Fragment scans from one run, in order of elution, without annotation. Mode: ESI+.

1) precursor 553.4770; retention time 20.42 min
| m/z | rel. int. |
|---|---|
| 371.309 | 100 |
| 315.217 | 40 |
| 271.229 | 39 |
| 133.165 | 34 |
| 177.090 | 33 |
| 465.447 | 26 |
| 265.269 | 22 |
| 509.502 | 22 |
| 221.217 | 20 |
| 372.447 | 17 |
| 309.216 | 16 |
| 353.338 | 10 |
| 466.520 | 8 |
| 283.211 | 8 |

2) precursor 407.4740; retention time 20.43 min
| m/z | rel. int. |
|---|---|
| 360.417 | 100 |
| 361.392 | 26 |

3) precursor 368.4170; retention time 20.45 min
| m/z | rel. int. |
|---|---|
| 221.259 | 100 |
| 219.232 | 95 |
| 235.191 | 76 |
| 348.409 | 75 |
| 195.245 | 62 |
| 149.069 | 55 |
| 153.183 | 54 |
| 81.095 | 53 |
| 177.145 | 50 |
| 197.080 | 48 |
| 239.211 | 44 |
| 167.197 | 41 |
| 137.177 | 40 |
| 217.238 | 40 |

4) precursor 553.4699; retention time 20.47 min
| m/z | rel. int. |
|---|---|
| 371.357 | 100 |
| 271.272 | 46 |
| 315.268 | 44 |
| 465.507 | 36 |
| 177.162 | 30 |
| 265.302 | 22 |
| 221.235 | 21 |
| 509.479 | 18 |
| 372.410 | 13 |
| 353.273 | 12 |
| 309.312 | 12 |
| 316.348 | 8 |
| 283.310 | 8 |
| 327.263 | 8 |

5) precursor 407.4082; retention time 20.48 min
| m/z | rel. int. |
|---|---|
| 360.416 | 100 |

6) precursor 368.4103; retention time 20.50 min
| m/z | rel. int. |
|---|---|
| 350.387 | 100 |
| 351.422 | 70 |
| 333.339 | 68 |
| 315.353 | 18 |
| 193.217 | 8 |
| 125.111 | 6 |
| 207.211 | 6 |
| 263.255 | 5 |
| 139.139 | 5 |
| 233.209 | 4 |
| 239.099 | 4 |
| 334.402 | 4 |

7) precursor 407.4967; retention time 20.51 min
| m/z | rel. int. |
|---|---|
| 360.377 | 100 |
| 361.403 | 27 |

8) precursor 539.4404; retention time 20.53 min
| m/z | rel. int. |
|---|---|
| 371.295 | 100 |
| 257.196 | 55 |
| 301.240 | 53 |
| 133.135 | 47 |
| 227.269 | 37 |
| 451.398 | 35 |
| 265.276 | 27 |
| 495.486 | 27 |
| 221.174 | 20 |
| 309.355 | 12 |
| 353.293 | 12 |
| 372.383 | 11 |
| 452.524 | 10 |
| 302.312 | 8 |

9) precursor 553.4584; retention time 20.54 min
| m/z | rel. int. |
|---|---|
| 371.267 | 100 |
| 315.171 | 35 |
| 271.222 | 32 |
| 133.099 | 32 |
| 177.102 | 31 |
| 465.352 | 21 |
| 265.206 | 20 |
| 509.401 | 18 |
| 221.126 | 18 |
| 372.346 | 15 |
| 309.220 | 12 |
| 353.245 | 12 |
| 327.241 | 10 |
| 316.331 | 8 |

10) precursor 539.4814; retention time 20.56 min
| m/z | rel. int. |
|---|---|
| 371.346 | 100 |
| 257.230 | 51 |
| 301.167 | 49 |
| 133.107 | 48 |
| 177.137 | 39 |
| 451.379 | 39 |
| 265.291 | 26 |
| 495.361 | 25 |
| 227.252 | 23 |
| 221.161 | 23 |
| 372.351 | 16 |
| 309.321 | 16 |
| 353.316 | 10 |
| 283.301 | 10 |

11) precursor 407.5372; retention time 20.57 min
| m/z | rel. int. |
|---|---|
| 360.347 | 100 |
| 361.433 | 26 |

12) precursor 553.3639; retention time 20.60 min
| m/z | rel. int. |
|---|---|
| 371.265 | 100 |
| 315.300 | 45 |
| 271.282 | 39 |
| 133.136 | 38 |
| 465.355 | 26 |
| 509.431 | 23 |
| 265.254 | 22 |
| 221.141 | 19 |
| 372.237 | 13 |
| 353.160 | 13 |
| 309.166 | 12 |
| 510.322 | 11 |
| 283.308 | 9 |
| 535.262 | 9 |

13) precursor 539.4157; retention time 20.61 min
| m/z | rel. int. |
|---|---|
| 371.328 | 100 |
| 257.268 | 57 |
| 301.267 | 51 |
| 133.124 | 49 |
| 451.454 | 38 |
| 265.211 | 31 |
| 495.445 | 30 |
| 221.229 | 26 |
| 309.233 | 21 |
| 372.358 | 15 |
| 353.246 | 14 |
| 227.285 | 14 |
| 496.491 | 9 |
| 452.506 | 9 |

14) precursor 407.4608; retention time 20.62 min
| m/z | rel. int. |
|---|---|
| 362.396 | 100 |
| 388.406 | 29 |
| 405.456 | 24 |
| 149.183 | 18 |
| 389.308 | 13 |
| 363.371 | 11 |
| 390.428 | 9 |
| 291.147 | 8 |
| 239.296 | 8 |
| 391.452 | 7 |
| 270.173 | 6 |
| 373.674 | 5 |
| 366.652 | 4 |

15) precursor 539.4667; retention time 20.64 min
| m/z | rel. int. |
|---|---|
| 371.298 | 100 |
| 257.216 | 50 |
| 301.223 | 42 |
| 451.395 | 39 |
| 133.120 | 38 |
| 177.185 | 38 |
| 227.203 | 35 |
| 495.364 | 29 |
| 265.196 | 25 |
| 221.177 | 24 |
| 327.265 | 17 |
| 281.317 | 16 |
| 353.184 | 13 |
| 309.190 | 13 |

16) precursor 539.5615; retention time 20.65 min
| m/z | rel. int. |
|---|---|
| 371.302 | 100 |
| 257.255 | 58 |
| 301.274 | 57 |
| 177.205 | 47 |
| 451.416 | 39 |
| 265.220 | 30 |
| 495.521 | 30 |
| 221.170 | 25 |
| 309.262 | 17 |
| 372.292 | 13 |
| 353.303 | 10 |
| 161.074 | 9 |
| 283.284 | 9 |
| 258.319 | 9 |

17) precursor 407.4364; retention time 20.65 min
| m/z | rel. int. |
|---|---|
| 360.342 | 100 |
| 361.379 | 25 |

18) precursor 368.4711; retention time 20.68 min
| m/z | rel. int. |
|---|---|
| 315.306 | 100 |
| 221.283 | 45 |
| 193.222 | 37 |
| 111.039 | 28 |
| 249.312 | 27 |
| 179.211 | 27 |
| 235.156 | 22 |
| 147.182 | 21 |
| 189.230 | 17 |
| 85.054 | 16 |
| 241.242 | 15 |
| 223.175 | 13 |
| 161.139 | 13 |
| 211.189 | 12 |

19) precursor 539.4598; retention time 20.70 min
| m/z | rel. int. |
|---|---|
| 371.282 | 100 |
| 257.253 | 52 |
| 301.263 | 49 |
| 133.077 | 43 |
| 177.097 | 40 |
| 451.415 | 33 |
| 495.415 | 29 |
| 265.210 | 27 |
| 221.124 | 23 |
| 372.384 | 17 |
| 309.280 | 16 |
| 353.264 | 13 |
| 227.222 | 12 |
| 327.297 | 12 |

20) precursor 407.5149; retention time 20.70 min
| m/z | rel. int. |
|---|---|
| 360.375 | 100 |
| 361.409 | 23 |
| 362.419 | 4 |

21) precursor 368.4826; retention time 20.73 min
| m/z | rel. int. |
|---|---|
| 351.434 | 100 |
| 333.386 | 72 |
| 207.180 | 15 |
| 111.140 | 10 |
| 139.126 | 9 |
| 83.080 | 8 |
| 235.150 | 7 |
| 195.013 | 7 |
| 153.135 | 6 |
| 225.272 | 6 |
| 157.184 | 5 |
| 348.420 | 5 |
| 219.239 | 5 |
| 267.262 | 5 |

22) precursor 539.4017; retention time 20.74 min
| m/z | rel. int. |
|---|---|
| 371.275 | 100 |
| 257.237 | 51 |
| 301.181 | 48 |
| 133.079 | 40 |
| 177.109 | 39 |
| 451.384 | 33 |
| 495.458 | 25 |
| 221.142 | 24 |
| 265.183 | 23 |
| 227.231 | 17 |
| 372.354 | 16 |
| 309.241 | 13 |
| 353.269 | 10 |
| 327.311 | 8 |

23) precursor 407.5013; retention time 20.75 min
| m/z | rel. int. |
|---|---|
| 360.386 | 100 |
| 361.370 | 22 |

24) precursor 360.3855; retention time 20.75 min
| m/z | rel. int. |
|---|---|
| 305.361 | 100 |
| 132.812 | 72 |

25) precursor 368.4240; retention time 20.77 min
| m/z | rel. int. |
|---|---|
| 350.342 | 100 |
| 351.347 | 83 |
| 333.400 | 56 |
| 111.097 | 12 |
| 352.426 | 7 |
| 167.208 | 6 |
| 165.185 | 6 |
| 161.089 | 6 |
| 263.302 | 4 |
| 207.233 | 4 |

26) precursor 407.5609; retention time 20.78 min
| m/z | rel. int. |
|---|---|
| 360.340 | 100 |
| 361.338 | 24 |

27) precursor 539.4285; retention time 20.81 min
| m/z | rel. int. |
|---|---|
| 371.322 | 100 |
| 257.302 | 55 |
| 133.119 | 46 |
| 301.259 | 43 |
| 177.116 | 41 |
| 451.476 | 32 |
| 265.250 | 28 |
| 221.225 | 28 |
| 495.570 | 22 |
| 309.165 | 17 |
| 372.301 | 17 |
| 327.267 | 13 |
| 353.229 | 11 |
| 283.198 | 10 |

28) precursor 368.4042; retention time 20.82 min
| m/z | rel. int. |
|---|---|
| 351.426 | 100 |
| 333.374 | 92 |
| 334.408 | 15 |
| 221.260 | 14 |
| 352.360 | 10 |
| 263.257 | 9 |
| 207.251 | 9 |
| 179.178 | 7 |
| 249.303 | 7 |
| 83.041 | 7 |
| 237.146 | 6 |
| 139.165 | 5 |
| 153.056 | 5 |
| 213.132 | 5 |

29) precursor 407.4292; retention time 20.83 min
| m/z | rel. int. |
|---|---|
| 360.363 | 100 |
| 361.383 | 23 |

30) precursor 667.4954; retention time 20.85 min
| m/z | rel. int. |
|---|---|
| 415.349 | 100 |
| 385.297 | 76 |
| 341.381 | 50 |
| 579.490 | 46 |
| 623.520 | 46 |
| 177.179 | 41 |
| 309.203 | 36 |
| 265.154 | 34 |
| 221.219 | 27 |
| 416.262 | 17 |
| 624.558 | 16 |
| 353.203 | 13 |
| 580.632 | 12 |
| 386.276 | 12 |

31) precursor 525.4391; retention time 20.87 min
| m/z | rel. int. |
|---|---|
| 371.262 | 100 |
| 243.264 | 53 |
| 287.251 | 45 |
| 177.135 | 42 |
| 133.171 | 41 |
| 437.433 | 33 |
| 481.537 | 26 |
| 221.107 | 25 |
| 265.256 | 24 |
| 353.294 | 19 |
| 309.175 | 13 |
| 372.276 | 12 |
| 327.285 | 11 |
| 199.121 | 7 |

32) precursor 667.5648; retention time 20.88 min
| m/z | rel. int. |
|---|---|
| 415.348 | 100 |
| 385.323 | 70 |
| 341.347 | 55 |
| 623.575 | 42 |
| 579.518 | 40 |
| 265.299 | 27 |
| 221.231 | 27 |
| 309.220 | 25 |
| 353.336 | 15 |
| 416.413 | 14 |
| 297.326 | 13 |
| 371.310 | 13 |
| 327.297 | 11 |
| 580.535 | 11 |

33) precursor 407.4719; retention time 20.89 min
| m/z | rel. int. |
|---|---|
| 360.359 | 100 |
| 361.397 | 24 |

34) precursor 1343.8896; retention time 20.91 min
| m/z | rel. int. |
|---|---|
| 1326.209 | 100 |
| 953.960 | 14 |
| 1327.329 | 14 |
| 793.857 | 10 |
| 1228.116 | 9 |
| 449.536 | 8 |
| 817.814 | 8 |
| 1134.263 | 8 |
| 819.777 | 8 |
| 563.604 | 7 |
| 886.013 | 7 |
| 929.870 | 7 |
| 653.917 | 6 |
| 1270.280 | 6 |

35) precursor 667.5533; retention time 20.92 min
| m/z | rel. int. |
|---|---|
| 415.337 | 100 |
| 385.311 | 70 |
| 341.306 | 56 |
| 579.544 | 40 |
| 623.566 | 39 |
| 177.158 | 39 |
| 265.249 | 29 |
| 221.226 | 27 |
| 309.299 | 26 |
| 353.234 | 14 |
| 297.364 | 12 |
| 624.571 | 12 |
| 416.473 | 11 |
| 535.546 | 11 |

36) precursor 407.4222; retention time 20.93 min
| m/z | rel. int. |
|---|---|
| 360.378 | 100 |

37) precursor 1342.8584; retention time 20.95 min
| m/z | rel. int. |
|---|---|
| 1326.253 | 100 |
| 1306.593 | 46 |
| 1325.336 | 29 |
| 1341.231 | 26 |
| 585.759 | 17 |
| 531.895 | 14 |
| 861.983 | 13 |
| 1024.089 | 13 |
| 699.853 | 13 |
| 969.899 | 12 |
| 397.370 | 11 |
| 885.995 | 11 |
| 930.070 | 11 |
| 1279.187 | 10 |

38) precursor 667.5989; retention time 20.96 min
| m/z | rel. int. |
|---|---|
| 415.376 | 100 |
| 385.292 | 72 |
| 341.333 | 57 |
| 579.501 | 41 |
| 623.584 | 39 |
| 265.177 | 34 |
| 177.162 | 34 |
| 309.353 | 27 |
| 221.163 | 24 |
| 416.417 | 14 |
| 386.413 | 14 |
| 297.331 | 13 |
| 353.262 | 13 |
| 371.343 | 11 |

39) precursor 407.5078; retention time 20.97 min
| m/z | rel. int. |
|---|---|
| 360.387 | 100 |
| 361.350 | 24 |

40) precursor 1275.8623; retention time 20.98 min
| m/z | rel. int. |
|---|---|
| 1258.211 | 100 |
| 1259.264 | 18 |
| 1176.190 | 11 |
| 749.921 | 9 |
| 817.914 | 8 |
| 861.875 | 7 |
| 929.794 | 7 |
| 613.596 | 7 |
| 1134.009 | 7 |
| 493.435 | 6 |
| 627.644 | 6 |
| 873.787 | 6 |
| 885.891 | 6 |
| 367.449 | 6 |

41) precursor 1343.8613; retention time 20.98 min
| m/z | rel. int. |
|---|---|
| 1326.278 | 100 |
| 1327.361 | 10 |
| 1244.140 | 10 |
| 653.781 | 9 |
| 954.112 | 8 |
| 817.808 | 8 |
| 996.034 | 7 |
| 1341.507 | 6 |
| 875.856 | 6 |
| 997.933 | 6 |
| 549.524 | 5 |
| 453.388 | 5 |
| 1133.965 | 5 |
| 737.693 | 5 |

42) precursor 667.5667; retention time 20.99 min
| m/z | rel. int. |
|---|---|
| 415.283 | 100 |
| 385.320 | 72 |
| 341.300 | 53 |
| 623.563 | 42 |
| 177.183 | 41 |
| 265.222 | 36 |
| 579.544 | 32 |
| 221.180 | 32 |
| 309.270 | 29 |
| 416.371 | 17 |
| 386.414 | 15 |
| 353.280 | 15 |
| 624.637 | 15 |
| 297.305 | 15 |

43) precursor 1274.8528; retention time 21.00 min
| m/z | rel. int. |
|---|---|
| 1258.254 | 100 |
| 1272.559 | 18 |
| 1251.364 | 14 |
| 1243.706 | 11 |
| 803.849 | 11 |
| 1160.299 | 11 |
| 886.024 | 11 |
| 629.802 | 10 |
| 1254.328 | 10 |
| 1248.405 | 9 |
| 425.443 | 9 |
| 451.501 | 9 |
| 1054.012 | 8 |
| 723.845 | 8 |

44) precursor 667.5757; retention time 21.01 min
| m/z | rel. int. |
|---|---|
| 415.364 | 100 |
| 385.288 | 59 |
| 341.327 | 57 |
| 579.446 | 39 |
| 623.443 | 37 |
| 309.291 | 24 |
| 265.291 | 23 |
| 221.186 | 21 |
| 416.337 | 16 |
| 353.239 | 14 |
| 624.592 | 13 |
| 580.497 | 12 |
| 386.341 | 12 |
| 342.350 | 11 |

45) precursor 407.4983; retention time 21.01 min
| m/z | rel. int. |
|---|---|
| 360.393 | 100 |

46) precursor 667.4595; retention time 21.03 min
| m/z | rel. int. |
|---|---|
| 415.338 | 100 |
| 385.357 | 59 |
| 341.345 | 55 |
| 579.540 | 42 |
| 623.525 | 42 |
| 177.086 | 33 |
| 265.301 | 26 |
| 221.196 | 23 |
| 309.270 | 23 |
| 416.390 | 16 |
| 353.350 | 14 |
| 386.426 | 11 |
| 535.516 | 10 |
| 580.574 | 10 |

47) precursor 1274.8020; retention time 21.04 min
| m/z | rel. int. |
|---|---|
| 1258.287 | 100 |
| 1176.085 | 14 |
| 1272.279 | 12 |
| 997.998 | 9 |
| 1273.146 | 8 |
| 489.675 | 8 |
| 833.697 | 7 |
| 557.545 | 7 |
| 735.914 | 6 |
| 1054.189 | 6 |
| 453.480 | 6 |
| 503.717 | 6 |
| 954.112 | 6 |
| 911.830 | 6 |

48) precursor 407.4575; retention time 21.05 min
| m/z | rel. int. |
|---|---|
| 360.403 | 100 |
| 361.427 | 27 |

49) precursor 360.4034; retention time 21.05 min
| m/z | rel. int. |
|---|---|
| 344.353 | 100 |
| 210.273 | 28 |

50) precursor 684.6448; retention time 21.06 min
| m/z | rel. int. |
|---|---|
| 667.516 | 100 |
| 668.542 | 39 |
| 665.636 | 14 |
| 666.844 | 13 |
| 415.373 | 7 |
| 385.334 | 4 |

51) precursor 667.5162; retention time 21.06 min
| m/z | rel. int. |
|---|---|
| 415.265 | 100 |
| 385.236 | 62 |
| 341.263 | 47 |
| 579.373 | 37 |
| 265.138 | 31 |
| 221.160 | 30 |
| 177.184 | 29 |
| 623.502 | 27 |
| 309.277 | 19 |
| 416.347 | 14 |
| 353.248 | 14 |
| 624.609 | 12 |
| 580.568 | 11 |
| 397.232 | 10 |

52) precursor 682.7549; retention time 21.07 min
| m/z | rel. int. |
|---|---|
| 665.496 | 100 |
| 667.586 | 64 |
| 666.487 | 33 |
| 415.419 | 8 |

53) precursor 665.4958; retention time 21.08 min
| m/z | rel. int. |
|---|---|
| 415.292 | 100 |
| 383.288 | 40 |
| 339.308 | 38 |
| 577.451 | 38 |
| 608.537 | 35 |
| 177.140 | 35 |
| 265.219 | 33 |
| 621.492 | 32 |
| 309.284 | 26 |
| 607.492 | 22 |
| 221.230 | 16 |
| 397.258 | 11 |
| 327.353 | 11 |
| 578.589 | 10 |

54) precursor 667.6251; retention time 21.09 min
| m/z | rel. int. |
|---|---|
| 415.265 | 100 |
| 385.280 | 63 |
| 341.309 | 56 |
| 579.412 | 42 |
| 177.168 | 33 |
| 623.497 | 29 |
| 265.174 | 27 |
| 221.074 | 25 |
| 309.177 | 24 |
| 580.494 | 14 |
| 353.353 | 14 |
| 386.409 | 14 |
| 416.368 | 12 |
| 342.376 | 11 |

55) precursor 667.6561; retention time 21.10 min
| m/z | rel. int. |
|---|---|
| 415.331 | 100 |
| 385.312 | 45 |
| 579.502 | 32 |
| 177.197 | 31 |
| 341.394 | 30 |
| 265.145 | 25 |
| 623.552 | 24 |
| 221.172 | 23 |
| 309.275 | 22 |
| 353.202 | 16 |
| 416.361 | 16 |
| 339.266 | 13 |
| 383.289 | 11 |
| 371.291 | 11 |

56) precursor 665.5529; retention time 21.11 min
| m/z | rel. int. |
|---|---|
| 415.326 | 100 |
| 577.510 | 45 |
| 383.309 | 43 |
| 621.539 | 39 |
| 339.294 | 32 |
| 265.270 | 27 |
| 608.542 | 26 |
| 221.193 | 25 |
| 309.336 | 23 |
| 607.425 | 17 |
| 353.253 | 14 |
| 578.650 | 14 |
| 416.343 | 14 |
| 559.491 | 12 |

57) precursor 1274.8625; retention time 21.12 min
| m/z | rel. int. |
|---|---|
| 1258.308 | 100 |
| 1257.638 | 20 |
| 1162.149 | 12 |
| 1176.177 | 12 |
| 1272.460 | 10 |
| 817.839 | 8 |
| 831.826 | 8 |
| 385.375 | 8 |
| 625.471 | 7 |
| 899.939 | 7 |
| 1106.384 | 7 |
| 1107.948 | 7 |
| 765.674 | 7 |
| 830.297 | 6 |

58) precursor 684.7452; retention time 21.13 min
| m/z | rel. int. |
|---|---|
| 667.620 | 100 |
| 665.469 | 62 |
| 668.644 | 35 |
| 666.553 | 25 |
| 415.348 | 10 |

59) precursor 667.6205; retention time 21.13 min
| m/z | rel. int. |
|---|---|
| 415.248 | 100 |
| 385.309 | 34 |
| 177.173 | 32 |
| 579.512 | 26 |
| 309.261 | 25 |
| 265.204 | 24 |
| 221.104 | 23 |
| 341.311 | 23 |
| 623.543 | 19 |
| 621.521 | 17 |
| 339.363 | 16 |
| 383.331 | 15 |
| 353.211 | 15 |
| 416.332 | 14 |

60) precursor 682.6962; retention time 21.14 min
| m/z | rel. int. |
|---|---|
| 665.495 | 100 |
| 666.511 | 42 |
| 664.871 | 10 |
| 415.350 | 6 |

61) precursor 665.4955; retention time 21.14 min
| m/z | rel. int. |
|---|---|
| 415.381 | 100 |
| 383.251 | 44 |
| 339.314 | 44 |
| 621.572 | 35 |
| 177.190 | 35 |
| 577.463 | 35 |
| 265.181 | 28 |
| 221.196 | 25 |
| 309.287 | 22 |
| 416.413 | 18 |
| 353.363 | 17 |
| 608.587 | 15 |
| 397.371 | 14 |
| 607.479 | 13 |

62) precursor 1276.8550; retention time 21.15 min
| m/z | rel. int. |
|---|---|
| 1258.109 | 100 |
| 1259.236 | 50 |
| 793.903 | 10 |
| 954.052 | 10 |
| 1176.009 | 10 |
| 885.920 | 9 |
| 817.852 | 8 |
| 749.866 | 8 |
| 385.430 | 8 |
| 667.766 | 7 |
| 971.973 | 7 |
| 681.757 | 7 |
| 767.811 | 6 |
| 1066.052 | 6 |

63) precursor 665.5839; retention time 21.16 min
| m/z | rel. int. |
|---|---|
| 415.306 | 100 |
| 383.258 | 45 |
| 339.257 | 45 |
| 577.454 | 38 |
| 177.064 | 35 |
| 621.513 | 32 |
| 265.202 | 28 |
| 309.268 | 27 |
| 221.195 | 24 |
| 416.392 | 18 |
| 353.308 | 18 |
| 608.380 | 17 |
| 397.361 | 11 |
| 327.351 | 11 |

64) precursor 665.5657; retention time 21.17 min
| m/z | rel. int. |
|---|---|
| 415.273 | 100 |
| 383.192 | 51 |
| 339.368 | 40 |
| 577.465 | 31 |
| 621.392 | 26 |
| 309.273 | 21 |
| 221.180 | 20 |
| 265.208 | 19 |
| 133.125 | 17 |
| 353.365 | 15 |
| 416.409 | 12 |
| 371.340 | 11 |
| 340.244 | 11 |
| 578.442 | 10 |

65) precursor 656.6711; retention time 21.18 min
| m/z | rel. int. |
|---|---|
| 639.472 | 100 |
| 640.507 | 33 |
| 637.567 | 13 |
| 415.304 | 4 |

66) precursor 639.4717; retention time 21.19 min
| m/z | rel. int. |
|---|---|
| 415.325 | 100 |
| 357.269 | 72 |
| 313.290 | 53 |
| 551.541 | 44 |
| 177.108 | 42 |
| 595.544 | 40 |
| 265.148 | 36 |
| 133.086 | 32 |
| 309.226 | 28 |
| 619.494 | 25 |
| 221.136 | 23 |
| 371.399 | 20 |
| 353.250 | 17 |
| 358.320 | 15 |

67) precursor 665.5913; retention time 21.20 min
| m/z | rel. int. |
|---|---|
| 415.256 | 100 |
| 577.514 | 50 |
| 339.321 | 45 |
| 177.173 | 39 |
| 383.251 | 38 |
| 621.572 | 33 |
| 265.146 | 24 |
| 221.166 | 22 |
| 309.227 | 22 |
| 608.500 | 18 |
| 353.268 | 13 |
| 416.395 | 13 |
| 327.326 | 11 |
| 371.285 | 11 |

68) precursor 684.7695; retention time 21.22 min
| m/z | rel. int. |
|---|---|
| 665.604 | 100 |
| 667.577 | 40 |
| 666.575 | 36 |
| 668.517 | 15 |
| 415.385 | 6 |

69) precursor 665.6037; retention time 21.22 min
| m/z | rel. int. |
|---|---|
| 415.336 | 100 |
| 383.278 | 47 |
| 339.241 | 36 |
| 577.570 | 35 |
| 621.611 | 33 |
| 177.174 | 33 |
| 309.253 | 23 |
| 221.165 | 21 |
| 265.152 | 19 |
| 416.359 | 14 |
| 353.094 | 13 |
| 397.312 | 12 |
| 622.446 | 12 |
| 384.209 | 11 |

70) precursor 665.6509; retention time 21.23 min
| m/z | rel. int. |
|---|---|
| 415.307 | 100 |
| 339.246 | 43 |
| 383.248 | 42 |
| 577.526 | 41 |
| 177.130 | 40 |
| 621.488 | 40 |
| 265.278 | 28 |
| 221.140 | 27 |
| 309.263 | 22 |
| 416.436 | 21 |
| 353.324 | 20 |
| 608.455 | 18 |
| 607.462 | 16 |
| 578.531 | 13 |

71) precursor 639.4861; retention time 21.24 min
| m/z | rel. int. |
|---|---|
| 415.300 | 100 |
| 357.214 | 60 |
| 313.237 | 46 |
| 551.554 | 38 |
| 177.119 | 30 |
| 265.222 | 29 |
| 595.534 | 28 |
| 133.173 | 26 |
| 309.318 | 22 |
| 221.236 | 20 |
| 353.315 | 13 |
| 416.410 | 12 |
| 358.239 | 12 |
| 327.294 | 11 |

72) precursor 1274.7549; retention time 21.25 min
| m/z | rel. int. |
|---|---|
| 1258.161 | 100 |
| 1159.313 | 18 |
| 1158.099 | 11 |
| 1174.556 | 10 |
| 1272.253 | 9 |
| 1175.421 | 8 |
| 954.018 | 8 |
| 817.697 | 8 |
| 477.511 | 7 |
| 885.919 | 7 |
| 559.621 | 6 |
| 1160.315 | 6 |
| 1162.217 | 6 |
| 1254.410 | 6 |

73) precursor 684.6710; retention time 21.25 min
| m/z | rel. int. |
|---|---|
| 665.493 | 100 |
| 666.543 | 44 |
| 667.608 | 35 |
| 668.712 | 11 |
| 415.390 | 8 |

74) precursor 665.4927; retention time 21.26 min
| m/z | rel. int. |
|---|---|
| 415.301 | 100 |
| 383.190 | 39 |
| 577.472 | 36 |
| 339.194 | 30 |
| 621.452 | 28 |
| 265.253 | 28 |
| 309.315 | 24 |
| 221.097 | 18 |
| 353.272 | 17 |
| 416.356 | 13 |
| 578.406 | 12 |
| 371.227 | 11 |
| 327.226 | 11 |
| 384.352 | 11 |

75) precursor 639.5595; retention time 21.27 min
| m/z | rel. int. |
|---|---|
| 415.330 | 100 |
| 357.351 | 63 |
| 313.304 | 48 |
| 551.518 | 46 |
| 595.557 | 43 |
| 177.169 | 41 |
| 309.327 | 25 |
| 265.158 | 24 |
| 221.191 | 22 |
| 133.107 | 21 |
| 353.289 | 20 |
| 416.341 | 16 |
| 552.557 | 15 |
| 371.365 | 14 |

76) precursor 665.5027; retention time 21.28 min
| m/z | rel. int. |
|---|---|
| 415.361 | 100 |
| 383.312 | 41 |
| 339.321 | 34 |
| 177.163 | 34 |
| 621.551 | 33 |
| 577.579 | 32 |
| 221.266 | 29 |
| 309.302 | 26 |
| 608.513 | 22 |
| 265.173 | 20 |
| 371.419 | 14 |
| 607.474 | 13 |
| 353.277 | 12 |
| 622.638 | 10 |

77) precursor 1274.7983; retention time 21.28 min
| m/z | rel. int. |
|---|---|
| 1258.239 | 100 |
| 1158.155 | 17 |
| 1176.009 | 13 |
| 1159.079 | 12 |
| 1174.903 | 9 |
| 885.929 | 7 |
| 954.024 | 7 |
| 1272.367 | 6 |
| 681.812 | 6 |
| 1239.137 | 5 |
| 629.596 | 5 |
| 1255.647 | 4 |
| 449.654 | 4 |
| 385.268 | 4 |

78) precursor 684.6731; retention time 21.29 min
| m/z | rel. int. |
|---|---|
| 665.521 | 100 |
| 666.490 | 40 |
| 667.574 | 33 |
| 668.574 | 11 |
| 415.317 | 7 |

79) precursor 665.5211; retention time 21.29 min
| m/z | rel. int. |
|---|---|
| 415.297 | 100 |
| 177.193 | 43 |
| 577.453 | 41 |
| 383.271 | 37 |
| 339.210 | 36 |
| 309.367 | 29 |
| 621.503 | 29 |
| 221.242 | 24 |
| 265.267 | 22 |
| 416.434 | 19 |
| 353.273 | 19 |
| 327.256 | 14 |
| 578.497 | 13 |
| 397.352 | 11 |

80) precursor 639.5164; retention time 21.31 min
| m/z | rel. int. |
|---|---|
| 415.397 | 100 |
| 357.247 | 85 |
| 313.281 | 60 |
| 551.501 | 48 |
| 595.562 | 43 |
| 221.248 | 36 |
| 309.292 | 33 |
| 265.206 | 32 |
| 353.397 | 22 |
| 416.428 | 17 |
| 358.322 | 16 |
| 327.387 | 14 |
| 552.474 | 13 |
| 507.515 | 13 |

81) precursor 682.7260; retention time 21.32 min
| m/z | rel. int. |
|---|---|
| 665.515 | 100 |
| 666.492 | 41 |
| 664.808 | 19 |
| 663.598 | 11 |
| 415.283 | 7 |

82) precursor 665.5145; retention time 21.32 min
| m/z | rel. int. |
|---|---|
| 415.373 | 100 |
| 383.305 | 36 |
| 608.520 | 33 |
| 339.341 | 31 |
| 621.492 | 28 |
| 177.147 | 27 |
| 577.496 | 24 |
| 309.285 | 23 |
| 221.230 | 21 |
| 416.295 | 17 |
| 265.194 | 16 |
| 607.422 | 16 |
| 353.333 | 12 |
| 578.607 | 12 |

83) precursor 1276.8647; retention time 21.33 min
| m/z | rel. int. |
|---|---|
| 1258.234 | 100 |
| 1259.177 | 58 |
| 1160.225 | 12 |
| 1176.489 | 11 |
| 886.025 | 10 |
| 954.270 | 8 |
| 749.946 | 8 |
| 517.579 | 7 |
| 397.286 | 7 |
| 857.914 | 6 |
| 818.020 | 6 |
| 425.506 | 6 |
| 493.547 | 6 |
| 930.004 | 6 |

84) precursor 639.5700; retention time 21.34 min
| m/z | rel. int. |
|---|---|
| 415.362 | 100 |
| 357.221 | 74 |
| 313.257 | 61 |
| 177.154 | 42 |
| 551.419 | 40 |
| 595.460 | 39 |
| 265.273 | 39 |
| 309.328 | 31 |
| 221.222 | 27 |
| 353.331 | 18 |
| 358.331 | 15 |
| 314.318 | 14 |
| 552.473 | 13 |
| 596.546 | 13 |

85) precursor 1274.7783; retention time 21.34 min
| m/z | rel. int. |
|---|---|
| 1258.214 | 100 |
| 1158.138 | 47 |
| 1159.270 | 21 |
| 1174.933 | 15 |
| 1176.025 | 14 |
| 1272.346 | 10 |
| 1251.477 | 10 |
| 954.139 | 8 |
| 765.541 | 6 |
| 681.847 | 6 |
| 1160.415 | 6 |
| 599.559 | 6 |
| 679.777 | 5 |
| 1236.495 | 5 |

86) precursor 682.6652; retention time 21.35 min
| m/z | rel. int. |
|---|---|
| 665.576 | 100 |
| 666.587 | 37 |
| 663.446 | 19 |
| 664.566 | 14 |
| 415.319 | 6 |

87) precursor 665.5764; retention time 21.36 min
| m/z | rel. int. |
|---|---|
| 415.302 | 100 |
| 608.453 | 50 |
| 383.262 | 32 |
| 339.240 | 30 |
| 177.103 | 28 |
| 577.528 | 28 |
| 607.507 | 25 |
| 621.481 | 23 |
| 221.128 | 21 |
| 265.255 | 20 |
| 309.253 | 19 |
| 416.296 | 18 |
| 609.440 | 13 |
| 353.276 | 12 |

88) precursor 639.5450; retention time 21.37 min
| m/z | rel. int. |
|---|---|
| 415.402 | 100 |
| 357.188 | 72 |
| 313.257 | 56 |
| 551.443 | 45 |
| 595.476 | 39 |
| 265.275 | 30 |
| 309.323 | 29 |
| 221.229 | 25 |
| 353.290 | 16 |
| 416.419 | 15 |
| 596.484 | 14 |
| 358.324 | 13 |
| 552.539 | 12 |
| 507.561 | 10 |

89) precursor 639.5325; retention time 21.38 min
| m/z | rel. int. |
|---|---|
| 415.322 | 100 |
| 357.262 | 76 |
| 313.260 | 59 |
| 551.497 | 48 |
| 177.148 | 36 |
| 595.458 | 36 |
| 309.326 | 28 |
| 265.158 | 28 |
| 221.174 | 25 |
| 416.410 | 19 |
| 353.284 | 16 |
| 397.352 | 15 |
| 358.369 | 13 |
| 596.578 | 12 |

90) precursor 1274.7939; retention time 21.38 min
| m/z | rel. int. |
|---|---|
| 1258.148 | 100 |
| 1158.099 | 58 |
| 1159.224 | 32 |
| 1174.980 | 26 |
| 1176.152 | 11 |
| 789.707 | 9 |
| 1272.183 | 8 |
| 1240.674 | 7 |
| 886.114 | 7 |
| 699.305 | 6 |
| 557.432 | 6 |
| 739.682 | 6 |
| 477.455 | 6 |
| 1255.428 | 6 |

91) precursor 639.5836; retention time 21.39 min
| m/z | rel. int. |
|---|---|
| 415.396 | 100 |
| 357.192 | 67 |
| 313.270 | 45 |
| 551.457 | 38 |
| 595.434 | 36 |
| 177.203 | 35 |
| 265.269 | 32 |
| 309.309 | 30 |
| 221.166 | 25 |
| 133.117 | 24 |
| 416.424 | 16 |
| 358.238 | 13 |
| 596.521 | 12 |
| 552.398 | 12 |

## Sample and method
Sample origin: Halococcoides cellulosivorans
Instrument: LTQ XL
Sample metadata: setting: hypersaline lake isolate; material: archaeal biomass lipid extract
Project: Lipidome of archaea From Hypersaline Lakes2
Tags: amylolytic natronoarchaea, sulfur-respiring haloarchaea, hypersaline lakes, lipids, archaea
Accession: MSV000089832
